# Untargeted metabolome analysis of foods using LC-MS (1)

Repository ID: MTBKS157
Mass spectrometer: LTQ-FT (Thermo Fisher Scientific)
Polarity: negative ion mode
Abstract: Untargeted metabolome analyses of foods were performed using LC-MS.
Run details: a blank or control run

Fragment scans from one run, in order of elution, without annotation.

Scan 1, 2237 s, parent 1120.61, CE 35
1058.65	751
1087.52	999

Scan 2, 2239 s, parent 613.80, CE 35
425.84	90
452.42	177
467.93	58
486.91	290
505.14	224
524.24	60
550.13	117
562.90	92
567.29	312
568.10	207
568.83	78
569.78	211
572.84	54
581.55	335
589.90	999
595.04	717
596.48	122
604.32	166
605.47	206

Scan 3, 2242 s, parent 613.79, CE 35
298.35	448
453.83	400
456.22	378
515.82	478
526.19	405
527.09	270
539.05	91
545.26	796
551.18	191
553.55	165
567.78	999
569.21	113
576.02	208
577.91	462
592.31	437
594.96	891
595.61	312
596.29	308
613.90	884

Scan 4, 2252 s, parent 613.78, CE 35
258.19	254
470.70	438
483.32	152
515.43	97
518.21	314
523.82	175
524.97	423
551.77	98
553.69	277
561.17	100
566.99	117
575.46	295
576.90	999
577.93	134
585.65	210
588.74	162
590.20	203
594.83	180
595.89	367
596.70	129
604.76	938

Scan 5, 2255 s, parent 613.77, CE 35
443.24	96
551.23	91
561.90	999
566.97	442
568.07	769
569.80	376
570.94	130
584.09	96
595.03	231
595.75	141
603.88	529
604.70	182

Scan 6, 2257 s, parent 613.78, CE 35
369.13	231
467.24	173
522.88	927
526.93	769
544.91	437
552.82	187
567.15	351
567.98	392
568.78	141
569.74	325
571.41	341
575.23	155
584.57	999
587.75	162
593.05	526
596.02	141
603.96	165
605.30	786

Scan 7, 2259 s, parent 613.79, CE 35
385.92	70
452.77	138
505.05	132
528.51	100
548.46	87
551.66	229
564.73	230
567.62	516
568.69	275
570.46	294
572.72	121
577.85	82
586.49	999
595.12	57
595.94	469

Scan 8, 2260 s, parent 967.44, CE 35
638.09	75
646.09	57
806.13	71
899.41	593
902.32	355
928.33	999
935.35	63
937.72	70
950.89	80

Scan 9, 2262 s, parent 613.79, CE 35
189.81	147
385.68	444
447.18	193
466.05	257
517.36	128
529.12	290
549.25	265
567.19	999
567.93	276
570.54	300
579.04	201
590.95	624
591.89	549
594.97	168
596.02	281
599.81	346
605.36	995

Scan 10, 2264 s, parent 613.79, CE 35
520.99	99
546.12	203
567.94	803
573.54	999
579.89	358
583.04	475
586.77	481
595.64	994
599.87	257
605.48	282

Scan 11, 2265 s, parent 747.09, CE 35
651.04	145
693.06	972
700.82	999
702.82	184
704.75	254
707.70	479
728.87	500
738.00	307
739.17	495
739.94	192

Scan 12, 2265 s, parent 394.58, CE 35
201.99	262
247.19	95
279.07	183
295.85	103
300.92	283
309.18	78
321.15	97
335.07	132
336.31	359
337.15	760
347.84	308
349.42	613
350.19	385
351.79	999
358.01	177
367.50	363
375.95	485
376.86	481

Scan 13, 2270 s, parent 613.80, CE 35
459.27	126
465.97	280
482.46	218
525.12	298
539.84	520
547.25	475
550.16	149
567.97	511
569.78	96
574.59	231
590.12	761
595.09	350
595.92	108
604.63	999
613.82	297

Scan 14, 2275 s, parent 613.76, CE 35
244.14	96
335.32	328
523.96	197
526.28	220
527.49	167
539.16	458
549.80	166
553.01	126
556.09	137
567.79	96
568.80	987
576.88	197
578.17	999
585.42	227
591.33	380
592.04	633
595.66	839
605.30	459
613.96	136

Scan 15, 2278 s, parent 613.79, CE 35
357.27	268
394.15	574
443.01	468
459.59	271
540.66	191
551.11	755
552.05	130
566.99	345
568.04	580
582.48	230
585.39	516
595.12	739
595.96	516
596.63	999
613.74	170

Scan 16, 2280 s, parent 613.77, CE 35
308.32	101
332.56	87
516.48	371
517.83	311
521.11	383
522.89	274
524.21	98
530.03	91
538.74	113
539.56	91
541.69	67
546.46	220
567.08	198
567.90	869
570.14	158
577.98	170
581.17	53
585.84	199
595.64	999
596.45	422

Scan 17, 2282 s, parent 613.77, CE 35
506.20	506
511.10	211
539.79	748
566.95	256
568.30	268
569.85	292
570.92	340
585.81	125
591.11	999
595.19	550
604.43	697

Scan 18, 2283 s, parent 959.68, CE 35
863.06	471
887.47	344
908.88	607
941.92	999

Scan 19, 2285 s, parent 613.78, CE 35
478.03	113
484.13	41
539.88	62
542.75	225
543.77	88
555.45	48
565.95	62
566.75	216
567.96	562
568.71	58
570.00	109
577.86	42
586.00	309
590.24	389
593.17	59
595.37	999

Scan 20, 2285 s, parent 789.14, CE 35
742.77	931
753.09	150
765.95	514
769.79	441
770.91	999
771.66	473

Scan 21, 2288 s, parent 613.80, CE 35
490.76	467
522.02	58
551.47	155
567.80	535
577.64	483
581.95	999
594.95	414
596.38	181
605.14	561

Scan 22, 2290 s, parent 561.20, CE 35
405.13	150
431.46	83
455.70	105
473.67	129
488.15	362
492.53	74
495.64	408
514.85	147
515.90	138
516.89	139
518.01	119
537.38	459
539.00	999
540.44	120
542.93	316
544.00	380
545.95	420
552.88	105

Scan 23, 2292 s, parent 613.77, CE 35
174.13	146
255.40	100
412.62	104
527.36	70
540.11	116
543.14	465
546.03	223
549.54	130
550.89	86
556.75	118
567.59	999
572.63	181
583.03	106
584.20	102
594.89	82
595.97	406
605.32	161

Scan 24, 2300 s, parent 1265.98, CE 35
1006.39	210
1075.64	110
1106.05	999
1203.71	108
1235.24	267
1241.89	274
1247.52	174

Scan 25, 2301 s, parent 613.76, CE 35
377.51	407
478.14	262
520.75	391
538.90	289
550.90	287
566.93	235
568.49	553
569.17	158
570.47	784
580.64	499
583.29	281
590.34	855
595.84	999
596.70	304
603.97	599

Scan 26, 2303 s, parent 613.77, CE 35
349.31	215
380.35	186
381.22	389
398.13	117
425.23	248
449.03	192
538.97	107
551.88	135
552.80	98
555.56	568
566.80	547
567.98	108
569.02	165
569.71	229
571.18	251
578.05	244
584.46	604
590.89	263
595.34	999
596.16	303
603.79	231
605.58	271

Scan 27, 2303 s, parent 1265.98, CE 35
827.74	287
1105.90	999
1247.61	226

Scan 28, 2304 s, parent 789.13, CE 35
509.45	111
705.34	175
744.91	101
756.39	999
761.28	516
766.94	507
770.83	605
773.77	443
779.48	915

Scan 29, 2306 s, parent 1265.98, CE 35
608.36	590
1006.25	678
1106.07	999
1121.67	394
1179.41	203

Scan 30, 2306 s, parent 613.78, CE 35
372.34	26
417.22	110
426.14	128
467.83	194
477.64	157
553.40	67
555.00	157
567.27	208
568.17	289
569.82	560
570.67	70
577.59	196
585.76	50
595.16	999
595.83	211
596.45	155
599.00	55
604.59	385
606.14	183

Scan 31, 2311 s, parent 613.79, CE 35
372.94	142
467.82	132
502.04	233
508.27	134
529.07	106
539.91	669
543.95	377
548.30	215
551.77	341
553.04	210
561.63	276
566.83	562
568.24	136
568.93	999
570.00	357
573.88	308
580.65	404
581.30	224
582.02	362
584.25	827
595.08	849
605.12	720

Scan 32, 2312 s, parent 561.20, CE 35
237.05	222
259.15	381
281.33	528
282.77	211
393.51	434
414.73	624
479.00	384
496.98	758
514.63	147
518.10	559
522.02	339
528.89	175
537.82	675
538.85	486
542.76	999
543.99	609
561.06	257

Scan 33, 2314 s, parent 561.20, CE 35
328.89	84
393.22	38
457.69	228
462.90	223
488.12	64
489.19	33
491.07	98
492.84	143
515.32	420
516.05	166
524.48	84
537.72	378
538.48	301
541.95	158
542.95	848
544.17	999
552.34	205

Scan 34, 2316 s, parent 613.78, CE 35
289.99	202
357.10	270
392.31	276
429.09	410
453.94	413
476.58	999
525.65	482
554.22	409
556.99	242
560.45	140
561.77	945
569.24	393
571.84	363
578.09	194
581.70	573
590.86	423
595.16	246
596.66	150
605.14	758

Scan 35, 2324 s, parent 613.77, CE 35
558.60	999

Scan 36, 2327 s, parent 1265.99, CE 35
1006.31	186
1106.05	999
1225.59	394
1246.06	257

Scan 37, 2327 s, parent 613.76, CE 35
398.19	143
421.38	49
447.20	122
456.92	68
476.54	96
529.08	41
530.84	115
538.96	50
544.93	117
551.85	117
566.80	66
568.04	88
569.62	160
570.87	92
575.23	79
577.69	85
591.11	999
594.90	585
595.66	96
613.95	178

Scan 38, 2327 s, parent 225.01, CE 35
167.12	23
180.97	40
207.12	485
209.01	999

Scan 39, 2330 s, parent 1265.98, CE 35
905.85	72
1005.93	61
1105.96	999
1106.61	124
1139.26	33
1247.37	115

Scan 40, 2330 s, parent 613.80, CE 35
411.85	141
476.13	118
480.97	421
508.94	282
528.18	100
537.99	267
551.08	333
565.88	171
566.95	113
567.93	680
569.98	67
581.95	94
586.10	152
595.95	58
604.38	999
605.44	314
613.91	519

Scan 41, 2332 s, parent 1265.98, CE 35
1106.17	999
1246.77	228

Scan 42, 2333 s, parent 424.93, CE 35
226.30	140
231.11	55
234.85	75
273.18	62
319.46	170
328.94	264
331.10	87
339.11	68
341.08	100
350.86	108
352.40	150
356.87	205
362.64	100
366.90	269
377.00	55
378.93	999
381.01	449
398.48	377
407.08	967
409.13	929
416.01	479
423.06	287

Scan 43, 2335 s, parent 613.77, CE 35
255.45	173
279.69	185
357.98	185
399.06	236
466.55	607
519.08	300
525.88	682
529.73	163
546.08	344
548.86	71
551.30	586
566.79	748
567.92	527
581.32	362
590.21	553
590.95	189
595.51	999
596.22	692
597.01	351

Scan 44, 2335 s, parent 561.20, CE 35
343.14	65
353.35	190
368.32	422
475.88	108
487.95	83
493.95	108
497.91	322
515.18	208
516.97	863
518.06	59
531.86	140
532.93	460
533.91	325
538.28	999
539.93	312
543.06	752
543.69	169
548.13	163
552.50	428
554.48	163

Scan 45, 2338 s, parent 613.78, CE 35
282.03	124
385.10	202
482.24	156
484.82	351
486.25	530
528.09	264
544.56	486
546.70	393
567.14	734
567.93	218
569.84	497
590.24	279
592.39	248
595.10	999
596.01	773
599.58	715
604.77	383

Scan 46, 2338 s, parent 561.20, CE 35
404.96	57
432.93	109
447.22	112
462.00	58
465.16	205
487.04	169
490.12	60
492.99	114
499.64	120
514.90	146
515.91	34
531.88	65
534.69	173
536.86	188
538.36	191
539.11	103
543.20	999
544.17	50
551.45	51
552.20	266
561.22	40

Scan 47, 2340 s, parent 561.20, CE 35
317.13	142
473.66	93
479.32	179
493.80	158
499.08	70
501.82	83
514.78	999
529.43	333
535.90	135
538.15	239
542.72	670

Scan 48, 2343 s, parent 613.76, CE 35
284.04	254
378.30	80
482.34	98
483.77	336
499.91	411
534.46	402
540.20	120
541.03	98
545.61	235
551.96	176
553.74	200
567.41	697
568.49	465
570.78	457
573.96	180
577.61	430
578.24	257
590.99	73
594.00	163
594.97	999
595.79	274

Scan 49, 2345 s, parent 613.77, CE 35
307.19	130
399.98	265
427.97	331
487.35	97
517.42	155
518.49	999
526.03	341
538.17	691
552.15	130
567.92	821
569.36	525
570.53	408
584.39	146
591.53	424
595.67	924
613.95	123

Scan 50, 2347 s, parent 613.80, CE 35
412.84	240
457.95	121
465.38	353
466.03	144
516.39	262
530.12	296
545.96	284
549.85	999
561.81	511
563.26	202
566.95	146
568.01	525
577.77	727
581.08	864
582.24	393
585.47	317
586.76	316
595.05	661
595.68	215
605.68	581
607.22	157
613.72	143

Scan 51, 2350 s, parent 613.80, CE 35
205.33	114
471.15	88
505.74	47
530.90	57
533.64	183
543.78	58
546.15	181
552.41	62
567.11	429
567.88	941
569.44	424
577.04	999
591.62	52
595.68	369
603.71	171
613.75	135

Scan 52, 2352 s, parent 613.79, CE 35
306.12	166
426.41	360
431.22	144
444.91	78
503.56	67
518.19	73
540.63	215
566.97	182
567.86	360
570.19	173
591.04	91
593.31	253
594.65	91
595.60	999
596.74	349
598.75	365

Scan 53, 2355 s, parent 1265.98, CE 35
906.01	243
1106.01	999
1221.65	146
1222.78	131

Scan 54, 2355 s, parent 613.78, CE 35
518.97	117
523.39	72
531.97	455
541.07	135
550.04	83
559.46	994
567.92	272
568.66	44
575.87	565
577.01	374
578.32	50
591.11	515
595.05	297
595.96	291
598.45	73
604.87	999
605.85	116

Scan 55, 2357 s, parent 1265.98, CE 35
1006.16	143
1105.58	666
1106.23	999
1233.63	138
1245.98	142
1246.97	136
1254.67	71

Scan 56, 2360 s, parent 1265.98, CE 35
1006.06	203
1106.04	999

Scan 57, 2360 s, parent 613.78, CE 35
314.14	633
518.30	463
595.71	999

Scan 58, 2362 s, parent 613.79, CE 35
361.37	142
484.55	241
498.03	180
505.85	217
514.10	149
541.53	72
543.64	304
551.77	242
556.27	186
556.95	60
558.89	128
566.64	226
567.87	334
570.23	89
573.02	552
590.27	167
595.33	412
598.85	142
605.04	999
611.63	131

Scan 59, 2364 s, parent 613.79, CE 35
342.03	160
357.31	67
449.07	434
475.11	109
492.49	473
522.29	83
524.13	355
528.03	107
545.63	505
551.07	109
567.67	659
569.72	827
572.65	90
575.63	999
586.41	179
590.69	420
595.95	662
604.43	709

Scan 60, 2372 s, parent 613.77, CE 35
277.58	114
400.52	203
458.94	97
463.76	86
468.02	75
523.15	274
524.63	164
567.94	860
569.05	219
569.88	269
581.50	89
585.97	179
591.27	446
594.89	124
595.93	999
598.60	152

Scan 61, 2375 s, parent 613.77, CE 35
507.05	192
541.90	247
544.57	133
545.25	145
545.87	204
547.97	363
567.55	999
570.72	158
572.79	692
573.89	800
578.08	389
590.32	213
595.27	486
595.90	383
596.84	904
614.10	740

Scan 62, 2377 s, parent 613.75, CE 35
291.17	244
323.16	316
342.26	276
415.94	233
435.48	291
480.68	207
507.86	99
512.45	306
522.81	411
529.04	572
530.03	99
548.95	281
554.68	215
569.00	359
575.08	219
585.85	115
589.87	530
595.86	999
599.24	493
600.71	297
605.13	812
613.67	113

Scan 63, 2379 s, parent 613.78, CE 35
235.06	112
261.95	102
481.23	122
507.89	351
513.31	987
516.81	158
533.47	736
559.06	648
560.86	305
566.80	878
567.84	866
570.11	136
581.85	313
590.09	309
595.08	844
596.03	178
604.05	999
605.35	575
